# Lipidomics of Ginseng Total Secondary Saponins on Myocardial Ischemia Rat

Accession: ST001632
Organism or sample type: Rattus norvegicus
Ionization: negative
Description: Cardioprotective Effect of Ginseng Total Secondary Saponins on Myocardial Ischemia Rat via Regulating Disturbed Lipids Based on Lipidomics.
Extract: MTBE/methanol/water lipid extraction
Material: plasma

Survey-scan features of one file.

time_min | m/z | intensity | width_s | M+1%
12.99 | 855.351 | 2.1e3 | 5 | 141
12.99 | 856.809 | 2.0e3 | 4 | -
12.99 | 806.730 | 1.8e3 | 7 | -
12.99 | 855.974 | 1.7e3 | 7 | 108
12.99 | 855.936 | 1.5e3 | 5 | 134
12.99 | 856.485 | 1.4e3 | 4 | 143
13.00 | 875.614 | 3.0e3 | 8 | -
13.00 | 856.007 | 1.9e3 | 4 | -
13.02 | 991.636 | 5.6e3 | 7 | -
13.02 | 718.540 | 4.8e3 | 4 | -
13.02 | 887.603 | 3.7e3 | 5 | -
13.02 | 941.642 | 2.9e3 | 7 | -
13.02 | 858.536 | 1.6e3 | 5 | -
13.04 | 881.677 | 4.7e3 | 5 | 62
13.04 | 754.573 | 3.1e3 | 9 | -
13.04 | 764.562 | 2.6e3 | 4 | -
13.04 | 717.479 | 2.4e3 | 7 | -
13.06 | 714.546 | 1.8e3 | 8 | -
13.06 | 831.575 | 1.2e3 | 11 | -
13.08 | 737.558 | 5.1e3 | 7 | 42
13.08 | 627.409 | 4.4e3 | 20 | -
13.08 | 805.646 | 3.5e3 | 4 | -
13.08 | 915.615 | 3.4e3 | 8 | -
13.08 | 748.570 | 2.4e3 | 10 | -
13.08 | 944.677 | 2.3e3 | 5 | -
13.08 | 820.564 | 2.2e3 | 10 | -
13.09 | 790.598 | 4.2e3 | 8 | -
13.09 | 896.639 | 4.0e3 | 9 | -
13.09 | 914.610 | 3.5e3 | 7 | -
13.09 | 923.584 | 2.3e3 | 15 | -
13.09 | 863.615 | 1.8e3 | 5 | -
13.09 | 413.279 | 1.5e3 | 11 | -
13.09 | 816.531 | 1.4e3 | 9 | -
13.09 | 912.551 | 1.4e3 | 10 | -
13.11 | 849.671 | 6.2e3 | 5 | -
13.11 | 922.657 | 3.5e3 | 4 | -
13.11 | 865.658 | 3.1e3 | 8 | -
13.11 | 887.554 | 2.9e3 | 12 | -
13.11 | 742.501 | 2.7e3 | 13 | -
13.11 | 914.550 | 2.4e3 | 5 | -
13.11 | 899.584 | 2.2e3 | 12 | -
13.13 | 870.549 | 4.0e3 | 15 | 39
13.13 | 816.612 | 4.0e3 | 5 | 55
13.13 | 872.566 | 1.7e3 | 10 | -
13.13 | 844.767 | 1.3e3 | 4 | -
13.13 | 713.452 | 1.1e3 | 12 | -
13.15 | 848.580 | 4.0e3 | 4 | -
13.15 | 888.679 | 4.0e3 | 7 | -
13.15 | 842.675 | 2.4e3 | 7 | -
13.15 | 865.569 | 1.9e3 | 5 | -
13.15 | 766.541 | 1.8e3 | 9 | -
13.17 | 979.637 | 6.1e3 | 7 | -
13.17 | 783.640 | 5.2e3 | 7 | 57
13.17 | 927.623 | 5.1e3 | 7 | -
13.17 | 969.608 | 3.4e3 | 4 | -
13.17 | 898.655 | 3.4e3 | 5 | -
13.17 | 421.835 | 3.4e3 | 8 | -
13.17 | 918.611 | 3.3e3 | 5 | -
13.17 | 937.663 | 3.1e3 | 4 | -
13.17 | 844.697 | 1.4e3 | 4 | -
13.17 | 819.552 | 1.3e3 | 7 | -
13.18 | 882.671 | 3.6e3 | 7 | -
13.18 | 906.636 | 3.1e3 | 4 | -
13.18 | 871.583 | 3.1e3 | 14 | -
13.18 | 891.590 | 3.0e3 | 4 | -
13.18 | 792.533 | 2.2e3 | 11 | -
13.18 | 804.563 | 1.4e3 | 14 | -
13.18 | 844.583 | 1.4e3 | 4 | -
13.20 | 826.680 | 4.3e3 | 4 | -
13.20 | 894.549 | 3.3e3 | 9 | -
13.20 | 593.355 | 2.1e3 | 13 | -
13.20 | 698.418 | 2.0e3 | 16 | -
13.20 | 871.663 | 1.6e3 | 9 | -
13.22 | 928.624 | 5.2e3 | 6 | -
13.22 | 850.610 | 4.7e3 | 6 | -
13.22 | 601.394 | 4.4e3 | 18 | -
13.22 | 828.569 | 4.0e3 | 14 | -
13.26 | 603.390 | 1.7e3 | 9 | -
13.27 | 858.032 | 5.7e3 | 6 | 75
13.27 | 858.770 | 5.2e3 | 7 | -
13.27 | 901.702 | 4.3e3 | 10 | -
13.27 | 857.999 | 4.2e3 | 6 | 83
13.27 | 858.494 | 4.1e3 | 7 | 87
13.27 | 857.204 | 3.2e3 | 4 | 247
13.27 | 857.124 | 3.1e3 | 6 | 144
13.27 | 858.194 | 2.7e3 | 6 | 156
13.29 | 858.575 | 5.7e3 | 9 | -
13.29 | 857.953 | 4.8e3 | 7 | 73
13.29 | 858.528 | 4.7e3 | 7 | -
13.29 | 858.806 | 4.7e3 | 6 | -
13.29 | 857.975 | 4.2e3 | 8 | 87
13.29 | 857.405 | 4.0e3 | 7 | 113
13.29 | 858.471 | 3.6e3 | 6 | 107
13.29 | 858.056 | 3.6e3 | 7 | 110
13.29 | 857.424 | 3.4e3 | 8 | 136
13.29 | 857.376 | 3.4e3 | 8 | -
13.29 | 858.861 | 3.2e3 | 7 | -
13.29 | 857.181 | 3.2e3 | 8 | 183
13.29 | 858.329 | 3.1e3 | 4 | 115
13.29 | 857.143 | 3.0e3 | 7 | 178
13.29 | 857.221 | 2.8e3 | 7 | 72
13.29 | 858.988 | 2.4e3 | 7 | -
13.29 | 858.318 | 2.2e3 | 6 | -
13.29 | 858.958 | 2.1e3 | 7 | 88
13.29 | 859.005 | 2.1e3 | 5 | 84
13.29 | 876.601 | 2.1e3 | 9 | -
13.29 | 859.057 | 1.6e3 | 5 | 103
13.29 | 859.437 | 1.5e3 | 8 | -
13.31 | 857.983 | 4.5e3 | 6 | 81
13.31 | 857.962 | 4.2e3 | 8 | 81
13.31 | 730.577 | 4.2e3 | 8 | -
13.31 | 857.391 | 4.0e3 | 8 | 136
13.31 | 858.017 | 3.9e3 | 8 | 82
13.31 | 857.357 | 3.4e3 | 8 | 68
13.31 | 857.254 | 3.2e3 | 7 | 69
13.31 | 858.103 | 3.2e3 | 6 | 107
13.31 | 857.333 | 3.1e3 | 5 | -
13.31 | 858.436 | 3.0e3 | 7 | 206
13.31 | 857.235 | 3.0e3 | 8 | -
13.31 | 858.273 | 3.0e3 | 7 | 234
13.31 | 858.240 | 2.9e3 | 7 | 206
13.31 | 858.045 | 2.8e3 | 7 | 122
13.31 | 858.869 | 2.7e3 | 7 | -
13.31 | 610.419 | 2.6e3 | 12 | -
13.31 | 857.276 | 2.4e3 | 7 | -
13.31 | 856.988 | 2.1e3 | 6 | 153
13.31 | 857.024 | 1.5e3 | 6 | 180
13.32 | 889.619 | 5.4e3 | 8 | -
13.32 | 762.515 | 5.2e3 | 4 | 67
13.32 | 857.414 | 4.3e3 | 5 | 108
13.32 | 857.343 | 3.7e3 | 7 | -
13.32 | 904.575 | 3.5e3 | 18 | -
13.32 | 863.685 | 3.4e3 | 8 | -
13.32 | 858.090 | 3.3e3 | 7 | 71
13.32 | 858.072 | 3.0e3 | 7 | 165
13.32 | 415.835 | 2.8e3 | 4 | -
13.32 | 858.166 | 2.7e3 | 8 | 136
13.32 | 925.607 | 2.1e3 | 5 | -
13.32 | 859.035 | 2.0e3 | 5 | -
13.36 | 862.691 | 2.8e3 | 10 | -
13.37 | 769.624 | 5.0e3 | 6 | -
13.37 | 805.581 | 2.4e3 | 20 | -
13.37 | 1009.628 | 2.1e3 | 6 | -
13.39 | 664.589 | 5.8e3 | 6 | -
13.39 | 782.653 | 3.8e3 | 4 | -
13.39 | 808.668 | 3.1e3 | 3 | -
13.39 | 782.608 | 2.7e3 | 6 | -
13.41 | 922.580 | 3.3e3 | 15 | -
13.41 | 928.685 | 3.0e3 | 5 | -
13.41 | 871.581 | 2.0e3 | 15 | -
13.41 | 792.533 | 1.5e3 | 15 | -
13.45 | 940.646 | 3.7e3 | 22 | -
13.45 | 603.391 | 1.9e3 | 4 | -
13.47 | 435.845 | 4.9e3 | 8 | -
13.47 | 762.515 | 4.3e3 | 6 | -
13.47 | 888.683 | 4.1e3 | 6 | -
13.47 | 845.966 | 1.3e3 | 6 | -
13.47 | 846.929 | 1.2e3 | 5 | -
13.48 | 846.716 | 5.1e3 | 5 | 33
13.48 | 844.689 | 4.2e3 | 3 | -
13.48 | 456.831 | 3.9e3 | 8 | -
13.48 | 890.692 | 3.8e3 | 5 | -
13.48 | 889.701 | 3.6e3 | 8 | 45
13.48 | 919.608 | 2.8e3 | 8 | -
13.48 | 895.603 | 2.4e3 | 9 | -
13.48 | 845.948 | 2.1e3 | 4 | 55
13.48 | 845.896 | 2.0e3 | 5 | -
13.48 | 845.913 | 1.9e3 | 4 | -
13.48 | 846.804 | 1.9e3 | 4 | -
13.48 | 845.940 | 1.8e3 | 8 | 65
13.48 | 845.372 | 1.8e3 | 4 | 119
13.48 | 845.421 | 1.8e3 | 4 | 123
13.48 | 845.397 | 1.8e3 | 4 | 110
13.48 | 845.414 | 1.6e3 | 4 | 134
13.48 | 845.302 | 1.6e3 | 4 | -
13.48 | 845.310 | 1.5e3 | 6 | -
13.48 | 845.125 | 1.4e3 | 4 | 233
13.48 | 845.148 | 1.2e3 | 5 | 235
13.48 | 845.267 | 1.1e3 | 5 | -
13.48 | 846.456 | 1.1e3 | 5 | 220
13.50 | 684.615 | 5.2e3 | 6 | -
13.50 | 627.409 | 3.5e3 | 17 | -
13.50 | 664.625 | 2.8e3 | 6 | -
13.50 | 792.494 | 2.7e3 | 5 | -
13.50 | 830.560 | 1.8e3 | 9 | -
13.50 | 846.002 | 1.8e3 | 9 | -
13.52 | 893.606 | 4.9e3 | 9 | -
13.52 | 920.627 | 4.0e3 | 9 | -
13.52 | 952.675 | 3.3e3 | 4 | -
13.52 | 845.242 | 9.2e2 | 4 | -
13.54 | 971.623 | 4.6e3 | 9 | -
13.54 | 847.646 | 4.2e3 | 7 | -
13.54 | 871.670 | 3.6e3 | 4 | -
13.54 | 997.624 | 3.5e3 | 6 | -
13.54 | 855.661 | 3.1e3 | 9 | -
13.54 | 942.687 | 3.0e3 | 4 | -
13.54 | 870.549 | 2.5e3 | 16 | 53
13.54 | 856.613 | 1.6e3 | 16 | -
13.55 | 796.668 | 6.0e3 | 4 | -
13.55 | 828.695 | 4.6e3 | 5 | -
